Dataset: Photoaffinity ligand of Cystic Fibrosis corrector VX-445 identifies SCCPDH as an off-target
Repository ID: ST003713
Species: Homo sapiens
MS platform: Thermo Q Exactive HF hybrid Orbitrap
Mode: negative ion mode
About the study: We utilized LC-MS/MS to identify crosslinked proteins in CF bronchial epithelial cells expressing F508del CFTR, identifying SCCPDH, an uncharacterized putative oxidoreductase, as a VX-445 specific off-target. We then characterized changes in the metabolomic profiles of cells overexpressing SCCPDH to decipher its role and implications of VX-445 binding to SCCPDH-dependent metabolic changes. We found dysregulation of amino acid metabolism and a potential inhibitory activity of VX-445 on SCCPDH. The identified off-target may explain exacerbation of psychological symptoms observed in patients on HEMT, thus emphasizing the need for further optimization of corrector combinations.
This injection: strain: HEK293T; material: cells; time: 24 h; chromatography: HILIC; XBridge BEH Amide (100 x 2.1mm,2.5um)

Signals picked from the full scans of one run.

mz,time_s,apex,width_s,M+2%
90.010,677,5.3e4,2,-
338.989,678,2.1e5,9,-
146.961,678,1.9e5,3,-
116.928,678,1.5e5,5,-
100.933,678,6.6e4,4,-
107.025,678,4.3e4,4,-
524.930,679,2.6e4,179,-
106.041,679,8.5e4,2,-
78.959,680,1.9e5,4,-
90.010,680,5.5e4,3,-
112.985,682,1.7e5,6,-
78.959,682,1.9e5,5,-
191.019,683,1.4e5,5,-
112.985,683,1.7e5,2,-
116.928,683,1.6e5,9,-
100.933,683,5.8e4,2,-
742.071,683,3.0e4,7,-
146.961,684,1.4e5,3,-
604.071,684,1.5e5,6,5
547.958,685,1.0e5,291,-
89.025,687,2.1e5,2,-
78.959,687,1.9e5,2,-
146.961,687,1.4e5,3,-
158.978,687,5.6e4,1,-
100.933,687,5.2e4,2,-
112.985,688,1.9e5,5,-
107.025,688,4.5e4,9,-
89.024,688,2.2e5,16,-
134.046,688,6.1e4,4,-
90.010,688,5.9e4,7,-
146.961,689,1.3e5,8,-
107.024,690,4.1e4,1,-
109.040,690,3.5e4,3,-
78.959,690,1.9e5,5,-
134.047,691,5.7e4,4,-
158.978,692,5.9e4,3,-
107.025,693,4.7e4,4,-
248.910,693,3.2e4,96,-
134.047,694,5.5e4,2,-
89.024,694,2.1e5,2,-
109.040,694,3.4e4,6,-
78.959,695,1.8e5,2,-
158.978,695,5.6e4,4,-
369.000,696,2.8e4,17,-
89.024,697,2.2e5,4,-
107.025,697,4.8e4,7,-
104.025,698,4.0e4,10,-
109.040,698,3.7e4,4,-
78.959,699,1.8e5,5,-
116.928,699,1.6e5,9,-
146.961,699,1.0e5,4,-
100.933,699,5.7e4,9,-
91.030,699,2.9e4,13,-
134.047,699,6.2e4,5,-
191.019,700,1.5e5,18,-
372.462,700,2.5e4,7,-
112.985,701,1.9e5,3,-
95.025,702,3.2e4,83,-
146.961,703,9.0e4,7,-
158.978,703,5.5e4,9,-
112.985,703,1.8e5,3,-
90.010,704,5.7e4,3,-
226.927,705,4.2e4,45,-
107.025,706,4.7e4,8,-
78.959,706,1.8e5,17,-
112.985,706,1.9e5,3,-
191.019,706,1.8e5,3,-
89.024,707,2.3e5,6,-
104.025,707,4.6e4,11,-
90.010,708,5.3e4,4,-
158.978,708,4.8e4,10,-
146.961,709,8.0e4,3,-
116.928,710,1.5e5,11,-
100.933,710,4.3e4,8,-
112.985,711,1.9e5,2,-
134.047,711,6.6e4,9,-
90.010,711,5.4e4,3,-
112.985,713,1.9e5,3,-
338.989,713,1.3e5,9,-
106.041,714,4.9e4,7,-
95.025,714,3.2e4,8,-
91.030,714,2.8e4,6,-
116.928,714,1.3e5,3,-
100.933,715,3.7e4,4,-
191.019,715,2.2e5,11,-
134.047,715,5.6e4,2,-
91.030,717,3.0e4,8,-
89.024,719,2.3e5,10,-
191.019,719,2.2e5,2,-
106.041,719,7.2e4,12,-
107.025,719,5.1e4,6,-
116.928,720,1.3e5,7,-
90.010,720,5.8e4,6,-
112.985,721,1.9e5,4,-
132.867,722,4.9e4,5,-
100.933,722,3.9e4,22,-
112.985,722,2.0e5,5,-
116.928,722,1.4e5,3,-
146.961,723,6.6e4,2,-
191.019,723,2.3e5,7,-
190.928,724,5.0e4,3,-
121.040,724,3.1e4,55,-
78.959,725,1.8e5,2,-
146.961,725,6.7e4,4,-
90.010,725,5.6e4,3,-
89.024,725,2.2e5,6,-
107.025,725,5.0e4,10,-
158.978,725,4.4e4,3,-
78.959,726,1.7e5,3,-
91.030,726,2.9e4,13,-
116.928,727,1.3e5,2,-
112.985,727,1.8e5,2,-
112.985,728,1.9e5,2,-
146.961,728,6.1e4,4,-
132.867,728,5.1e4,4,-
104.025,728,3.9e4,8,-
191.019,729,2.4e5,3,-
116.928,729,1.3e5,7,-
78.959,730,1.7e5,4,-
89.024,730,2.3e5,6,-
191.019,731,2.5e5,3,-
112.985,731,2.0e5,4,-
106.041,731,5.7e4,8,-
132.867,731,5.5e4,9,-
109.040,731,4.1e4,45,-
146.965,731,2.4e4,8,-
78.959,732,1.7e5,5,-
146.961,732,5.8e4,6,-
89.024,733,2.0e5,2,-
107.025,733,4.8e4,2,-
95.025,734,3.3e4,10,-
190.928,735,5.3e4,13,-
191.019,736,2.5e5,2,-
112.985,736,2.0e5,2,-
107.025,736,5.1e4,13,-
90.010,737,6.1e4,25,-
89.024,737,2.2e5,4,-
146.961,737,5.3e4,2,-
106.041,737,4.9e4,3,-
78.959,738,1.6e5,4,-
104.025,738,4.1e4,9,-
104.025,740,3.8e4,4,-
191.019,740,2.6e5,5,-
146.961,740,5.3e4,7,-
132.867,741,5.7e4,2,-
89.024,741,2.0e5,2,-
111.008,741,2.6e4,9,-
116.928,741,1.2e5,7,-
190.928,743,5.9e4,7,-
132.867,743,5.7e4,1,-
112.985,743,2.0e5,7,-
216.928,743,2.7e4,323,-
106.041,744,6.5e4,13,-
89.024,744,2.1e5,6,-
132.867,744,6.0e4,2,-
134.047,745,7.0e4,36,-
78.959,746,1.6e5,7,-
132.867,747,6.4e4,2,-
89.024,747,2.1e5,2,-
116.928,748,1.1e5,1,-
146.961,748,4.8e4,61,-
91.030,748,3.0e4,15,-
104.025,749,4.2e4,10,-
194.946,749,2.9e4,192,-
90.010,750,5.8e4,10,-
190.928,750,6.3e4,9,-
89.024,750,2.2e5,6,-
111.008,751,2.7e4,11,-
116.928,751,1.0e5,3,-
78.959,752,1.6e5,1,-
132.867,752,6.8e4,7,-
116.928,753,1.0e5,2,-
107.025,754,4.9e4,2,-
104.025,754,4.0e4,2,-
146.938,754,4.6e4,71,-
78.959,754,1.6e5,3,-
111.008,756,2.4e4,2,-
91.030,757,2.9e4,8,-
78.959,758,1.6e5,6,-
134.047,758,6.2e4,1,-
116.928,760,1.2e5,7,-
90.010,760,5.6e4,3,-
111.008,762,2.6e4,5,-
89.024,762,2.2e5,11,-
112.985,762,2.0e5,9,-
95.025,764,3.4e4,35,-
132.867,764,7.3e4,5,-
146.938,765,5.1e4,13,-
107.025,765,5.0e4,11,-
116.928,766,1.1e5,4,-
112.985,766,2.0e5,3,-
111.008,767,3.0e4,8,-
106.041,768,6.3e4,16,-
104.025,768,4.4e4,23,-
112.985,768,2.0e5,8,-
146.938,770,4.7e4,7,-
132.867,771,6.6e4,4,-
90.010,771,5.7e4,3,-
116.928,772,1.1e5,2,-
107.025,773,4.9e4,8,-
89.024,773,2.1e5,2,-
132.867,773,6.9e4,2,-
106.041,773,6.8e4,3,-
109.040,773,4.0e4,10,-
111.008,773,2.9e4,4,-
90.010,774,5.8e4,3,-
112.985,776,2.1e5,1,-
116.928,776,9.8e4,4,-
146.938,776,4.8e4,2,-
190.928,777,6.3e4,2,-
106.041,777,6.3e4,3,-
95.025,777,3.4e4,7,-
132.867,777,6.2e4,3,-
158.978,777,3.9e4,122,-
91.030,777,3.1e4,20,-
146.938,778,4.7e4,2,-
505.989,778,3.7e4,110,-
111.008,778,2.9e4,3,-
116.928,779,1.1e5,8,-
106.041,779,5.2e4,2,-
190.928,781,6.3e4,9,-
90.010,781,5.8e4,6,-
89.024,781,2.1e5,6,-
91.030,781,3.2e4,2,-
146.938,781,4.5e4,7,-
132.867,782,6.4e4,2,-
132.867,782,6.4e4,5,-
107.025,782,5.0e4,8,-
106.041,783,8.2e4,4,-
91.030,783,3.1e4,3,-
112.985,783,2.0e5,9,-
78.959,783,1.6e5,18,-
89.024,784,2.3e5,11,-
134.047,784,6.9e4,2,-
109.040,784,4.0e4,10,-
111.008,784,3.1e4,10,-
134.047,787,7.1e4,5,-
116.928,788,1.0e5,4,-
107.025,788,5.2e4,8,-
190.928,788,6.2e4,2,-
112.985,789,2.0e5,6,-
106.041,789,6.6e4,9,-
111.008,789,2.9e4,3,-
91.030,789,3.2e4,17,-
604.907,790,5.8e4,202,-
90.010,791,5.9e4,11,-
134.046,791,8.0e4,6,-
190.928,792,6.2e4,7,-
116.928,794,1.1e5,6,-
132.867,795,5.7e4,7,-
104.025,795,4.3e4,20,-
116.928,796,8.5e4,1,-
146.938,796,4.7e4,25,-
90.010,797,5.8e4,8,-
109.040,798,4.4e4,11,-
111.008,798,3.1e4,6,-
112.985,799,2.1e5,4,-
190.928,800,6.1e4,3,-
116.928,801,1.2e5,8,-
107.025,801,5.4e4,11,-
78.959,802,1.5e5,2,-
89.024,802,2.1e5,11,-
132.867,802,5.0e4,3,-
112.985,803,2.0e5,2,-
558.901,804,3.3e4,161,-
190.928,805,6.5e4,5,-
90.010,806,6.0e4,10,-
78.959,806,1.5e5,19,-
132.867,806,5.6e4,13,-
78.959,807,1.5e5,4,-
91.030,807,3.2e4,9,-
112.985,807,2.1e5,7,-
116.928,807,1.2e5,3,-
134.046,807,7.5e4,15,-
121.040,807,3.3e4,66,-
190.928,810,5.7e4,4,-
109.040,810,3.6e4,4,-
116.928,810,1.2e5,4,-
112.985,811,2.0e5,2,-
134.046,811,7.4e4,2,-
146.961,811,3.4e4,9,-
90.010,811,5.9e4,3,-
116.928,813,1.1e5,4,-
134.047,814,7.1e4,3,-
107.025,815,5.5e4,4,-
106.041,815,7.3e4,8,-
90.010,815,6.3e4,6,-
95.025,815,3.4e4,40,-
112.985,815,2.1e5,14,-
134.046,815,7.3e4,7,-
134.047,816,7.0e4,1,-
111.008,817,3.5e4,9,-
164.956,817,3.5e4,161,-
116.928,818,1.1e5,3,-
106.041,819,6.8e4,2,-
109.040,819,4.1e4,14,-
90.010,820,5.9e4,3,-
146.961,820,3.4e4,8,-
91.030,820,3.1e4,20,-
132.867,821,5.6e4,10,-
116.928,822,1.2e5,8,-
100.933,822,2.6e4,12,-
121.040,823,3.2e4,7,-
190.928,823,5.7e4,3,-
576.912,823,3.9e4,198,-
192.023,824,2.7e4,161,-
89.024,824,2.2e5,27,-
134.047,825,7.9e4,17,-
90.010,825,6.1e4,3,-
190.928,825,5.7e4,3,-
111.008,825,3.0e4,6,-
146.965,825,2.6e4,87,-
107.025,826,5.4e4,6,-
106.041,827,7.9e4,7,-
106.041,828,8.1e4,2,-
112.985,829,2.1e5,3,-
104.025,829,4.9e4,29,-
109.040,829,4.2e4,6,-
146.938,829,4.2e4,15,-
116.928,829,9.6e4,5,-
111.008,830,3.1e4,18,-
146.961,831,3.4e4,48,-
91.030,832,3.1e4,3,-
107.025,832,5.2e4,3,-
104.025,833,4.5e4,12,-
90.010,833,5.8e4,6,-
116.025,833,2.8e4,122,-
190.928,834,5.9e4,10,-
90.010,835,5.8e4,3,-
109.040,835,4.2e4,2,-
116.928,835,1.0e5,2,-
106.041,837,6.8e4,3,-
90.010,837,5.8e4,2,-
95.025,837,3.7e4,32,-
116.928,837,1.1e5,8,-
107.025,838,5.3e4,6,-
109.040,839,4.5e4,8,-
132.867,840,5.6e4,14,-
78.959,843,1.4e5,4,-
134.047,843,7.6e4,9,-
112.985,843,2.1e5,11,-
132.867,844,5.7e4,8,-
116.928,845,1.0e5,3,-
111.008,845,2.9e4,1,-
109.040,846,4.3e4,6,-
134.047,846,7.7e4,3,-
111.008,846,2.8e4,6,-
190.928,847,5.9e4,13,-
134.047,847,7.4e4,4,-
104.025,847,4.2e4,3,-
146.965,848,3.3e4,20,-
116.928,849,9.6e4,5,-
104.025,850,4.3e4,3,-
90.010,850,6.1e4,3,-
107.025,850,5.9e4,9,-
146.938,852,4.1e4,7,-
116.928,853,8.2e4,4,-
95.025,853,3.8e4,4,-
134.047,853,7.6e4,17,-
116.025,854,2.8e4,31,-
106.041,855,1.0e5,10,-
107.025,855,5.9e4,1,-
78.959,855,1.4e5,10,-
132.867,855,5.9e4,6,-
190.928,856,6.2e4,2,-
90.010,856,6.3e4,6,-
112.985,857,2.2e5,6,-
132.867,857,6.5e4,2,-
107.025,857,5.8e4,3,-
104.025,857,4.9e4,8,-
95.025,857,3.6e4,3,-
116.928,859,1.0e5,6,-
107.025,859,5.7e4,1,-
95.025,859,3.9e4,4,-
90.010,860,6.3e4,9,-
106.041,860,8.6e4,4,-
132.867,860,6.1e4,8,-
109.040,860,4.8e4,10,-
91.030,860,3.7e4,25,-
78.959,860,1.3e5,4,-
190.928,860,5.9e4,5,-
116.928,861,8.0e4,1,-
116.928,862,9.7e4,2,-
121.040,864,3.7e4,40,-
91.030,864,3.4e4,5,-
93.009,864,2.7e4,40,-
107.025,864,5.5e4,4,-
109.040,865,4.3e4,1,-
116.928,866,1.1e5,3,-
134.047,866,7.7e4,1,-
190.928,867,6.0e4,6,-
104.025,867,4.7e4,10,-
90.010,867,6.0e4,1,-
107.025,867,5.8e4,6,-
83.025,867,2.9e4,120,-
78.959,867,1.3e5,5,-
146.965,868,3.9e4,17,-
116.928,868,1.1e5,2,-
89.024,868,1.9e5,5,-
90.010,869,6.5e4,11,-
